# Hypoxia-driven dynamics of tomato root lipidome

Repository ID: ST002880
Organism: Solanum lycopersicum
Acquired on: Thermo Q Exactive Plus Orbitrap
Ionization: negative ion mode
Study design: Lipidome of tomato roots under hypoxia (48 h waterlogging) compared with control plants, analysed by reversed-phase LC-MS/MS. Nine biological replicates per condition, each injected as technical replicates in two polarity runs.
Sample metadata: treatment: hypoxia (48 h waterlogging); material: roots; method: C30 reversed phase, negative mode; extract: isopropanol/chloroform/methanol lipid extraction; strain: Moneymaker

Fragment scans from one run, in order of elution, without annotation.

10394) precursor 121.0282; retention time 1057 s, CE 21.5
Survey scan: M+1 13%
121.028 : 999
94.028 : 24
66.006 : 20
68.988 : 17
59.030 : 16

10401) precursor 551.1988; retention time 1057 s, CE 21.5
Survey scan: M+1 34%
112.984 : 999
68.994 : 122
481.485 : 39
128.914 : 36
101.078 : 35
315.366 : 34
469.664 : 33
531.751 : 31

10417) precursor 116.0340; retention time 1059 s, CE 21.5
99.924 : 999
70.735 : 107

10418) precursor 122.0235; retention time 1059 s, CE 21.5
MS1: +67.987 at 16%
122.023 : 999
94.028 : 374
95.012 : 92
90.117 : 70

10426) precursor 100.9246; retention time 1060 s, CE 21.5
100.925 : 999
70.402 : 73

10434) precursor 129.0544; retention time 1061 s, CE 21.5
99.924 : 999
85.028 : 649
84.937 : 293
101.023 : 273
85.033 : 169
76.010 : 167
98.923 : 158

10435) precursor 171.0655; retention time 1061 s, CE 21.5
127.075 : 999
171.065 : 538
127.112 : 142
109.065 : 137
115.919 : 112
69.033 : 80

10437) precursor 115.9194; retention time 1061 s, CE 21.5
115.919 : 999
99.924 : 117
70.405 : 18

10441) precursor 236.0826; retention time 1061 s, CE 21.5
178.040 : 999
176.024 : 767
91.930 : 323
174.009 : 298
236.083 : 272
103.919 : 227
190.928 : 112
112.984 : 106
145.930 : 101
107.925 : 101
82.012 : 69

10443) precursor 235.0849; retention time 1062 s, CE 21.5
145.016 : 999
90.932 : 655
146.959 : 502
202.939 : 436
219.187 : 321
176.024 : 257
102.932 : 239
173.011 : 232
106.927 : 193
128.984 : 190
145.930 : 187
59.012 : 179
196.941 : 169
56.946 : 165

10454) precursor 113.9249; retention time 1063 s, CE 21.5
113.925 : 999
68.994 : 476
69.998 : 396
97.930 : 128
70.878 : 54
59.049 : 15

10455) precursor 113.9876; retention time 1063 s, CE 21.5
68.994 : 999
69.998 : 880
97.930 : 249
113.988 : 183
59.049 : 37

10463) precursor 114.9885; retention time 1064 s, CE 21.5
99.924 : 999
68.994 : 179
97.930 : 139

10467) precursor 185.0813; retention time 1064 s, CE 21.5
156.894 : 999
141.091 : 866
140.899 : 667
185.081 : 586
125.096 : 304
87.941 : 82
128.979 : 71

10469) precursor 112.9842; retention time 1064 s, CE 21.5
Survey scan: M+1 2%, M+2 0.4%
68.994 : 999
112.984 : 91

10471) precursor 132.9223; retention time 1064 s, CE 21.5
115.919 : 999
132.922 : 192
100.932 : 80
116.920 : 42

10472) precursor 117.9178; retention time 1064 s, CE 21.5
99.924 : 999
117.918 : 380
100.924 : 142
101.923 : 36

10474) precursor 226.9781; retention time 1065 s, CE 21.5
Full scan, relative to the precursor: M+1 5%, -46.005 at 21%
112.984 : 999
68.994 : 125
158.975 : 78
115.919 : 49
197.856 : 38

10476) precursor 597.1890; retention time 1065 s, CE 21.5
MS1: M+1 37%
158.975 : 999
115.919 : 427
100.932 : 176
112.984 : 137

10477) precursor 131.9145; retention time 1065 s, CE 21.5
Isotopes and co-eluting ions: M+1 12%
115.919 : 999
99.924 : 75
100.932 : 61

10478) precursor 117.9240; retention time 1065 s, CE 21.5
117.927 : 999
99.924 : 624
100.924 : 79
101.923 : 23

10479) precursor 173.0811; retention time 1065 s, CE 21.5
173.081 : 999
111.080 : 566
99.924 : 93
59.012 : 91
129.878 : 78
116.927 : 65
115.919 : 64
129.091 : 52
112.083 : 32
103.985 : 29
155.070 : 28

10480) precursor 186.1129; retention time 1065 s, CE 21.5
186.113 : 999
125.096 : 633
158.892 : 176
142.897 : 110
141.904 : 30
134.030 : 27
173.168 : 24
51.082 : 22
67.047 : 22
141.127 : 22

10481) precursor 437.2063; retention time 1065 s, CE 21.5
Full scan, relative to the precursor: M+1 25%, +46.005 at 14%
112.984 : 999
68.994 : 65
333.791 : 38
156.043 : 36
174.866 : 35
179.041 : 35
255.715 : 31

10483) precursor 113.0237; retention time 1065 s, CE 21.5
68.994 : 999

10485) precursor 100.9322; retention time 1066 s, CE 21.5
100.932 : 999
99.924 : 262
100.925 : 260
100.897 : 5

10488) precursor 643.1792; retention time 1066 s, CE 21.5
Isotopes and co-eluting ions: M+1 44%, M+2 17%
158.975 : 999
115.919 : 531
100.932 : 238

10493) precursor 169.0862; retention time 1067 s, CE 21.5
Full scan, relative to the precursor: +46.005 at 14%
125.096 : 999
169.086 : 497
125.060 : 134
71.049 : 104
152.967 : 45
134.893 : 43
66.063 : 38

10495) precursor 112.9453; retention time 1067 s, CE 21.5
68.994 : 999

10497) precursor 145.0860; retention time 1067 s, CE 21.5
115.919 : 999
100.932 : 651
116.919 : 106
101.932 : 80
99.924 : 50
116.927 : 41
101.059 : 34

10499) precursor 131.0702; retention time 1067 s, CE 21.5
113.925 : 999
99.924 : 370
87.044 : 329
131.070 : 209
85.064 : 111
98.937 : 72
87.075 : 44
85.904 : 42
101.124 : 39

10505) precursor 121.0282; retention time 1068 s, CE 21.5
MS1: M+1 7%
121.028 : 999
70.988 : 75
70.984 : 47
94.028 : 43

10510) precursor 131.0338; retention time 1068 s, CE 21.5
113.925 : 999
99.924 : 357
87.044 : 300
131.034 : 183
85.064 : 84
98.938 : 79
59.012 : 54

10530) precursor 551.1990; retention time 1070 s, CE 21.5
112.984 : 999
68.994 : 95
71.040 : 81
71.036 : 41

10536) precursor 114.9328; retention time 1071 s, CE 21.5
114.933 : 999
99.924 : 675
68.994 : 177
97.930 : 129

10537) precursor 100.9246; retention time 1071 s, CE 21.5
100.932 : 999
99.924 : 335
100.925 : 310
100.966 : 5

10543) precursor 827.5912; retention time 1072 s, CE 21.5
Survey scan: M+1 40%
283.264 : 999
279.233 : 735
624.279 : 65
308.822 : 64
341.421 : 60
772.529 : 58
387.002 : 56
203.842 : 55
176.209 : 47
63.071 : 46

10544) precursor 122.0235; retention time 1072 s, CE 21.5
122.023 : 999
71.057 : 283
94.028 : 260
90.054 : 67
74.970 : 62
65.054 : 59

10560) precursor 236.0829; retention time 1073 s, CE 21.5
178.040 : 999
176.024 : 764
174.009 : 270
91.930 : 216
103.919 : 169
236.085 : 140
203.941 : 109
145.930 : 92
90.932 : 78
113.855 : 70

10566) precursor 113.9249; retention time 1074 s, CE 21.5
113.925 : 999
68.994 : 744
69.998 : 708
97.930 : 111
70.880 : 35

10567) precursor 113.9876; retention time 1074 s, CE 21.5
68.994 : 999
69.998 : 976
113.988 : 206
97.930 : 189

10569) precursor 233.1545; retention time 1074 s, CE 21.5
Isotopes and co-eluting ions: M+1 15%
233.154 : 999
188.941 : 18
159.066 : 16
83.049 : 13
55.924 : 8
61.928 : 7

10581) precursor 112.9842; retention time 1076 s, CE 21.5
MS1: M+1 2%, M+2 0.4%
68.994 : 999
112.984 : 89

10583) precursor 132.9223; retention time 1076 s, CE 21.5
115.919 : 999
132.922 : 198
100.932 : 84
116.920 : 43

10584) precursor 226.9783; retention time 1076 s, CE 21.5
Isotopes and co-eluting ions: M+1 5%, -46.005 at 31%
112.984 : 999
68.994 : 107
158.975 : 45
106.043 : 39

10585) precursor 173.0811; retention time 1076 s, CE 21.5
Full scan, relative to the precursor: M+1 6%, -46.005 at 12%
173.081 : 999
68.966 : 712
111.080 : 575
99.924 : 103
116.927 : 102
129.091 : 67
115.919 : 58
59.012 : 57
127.112 : 53
129.878 : 50
57.033 : 28

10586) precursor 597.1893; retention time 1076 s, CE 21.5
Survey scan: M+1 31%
158.975 : 999
115.919 : 435
100.932 : 191
112.985 : 141
475.257 : 34

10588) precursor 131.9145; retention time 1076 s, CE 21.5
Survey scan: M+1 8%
115.919 : 999
70.787 : 67
99.924 : 59
100.932 : 54

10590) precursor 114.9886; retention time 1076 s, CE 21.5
99.924 : 999
68.994 : 305
97.930 : 126
71.049 : 31

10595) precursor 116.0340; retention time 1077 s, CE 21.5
99.924 : 999
100.925 : 48

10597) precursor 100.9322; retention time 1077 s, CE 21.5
100.932 : 999
100.925 : 351
99.924 : 330
100.966 : 10
101.023 : 7
100.902 : 6
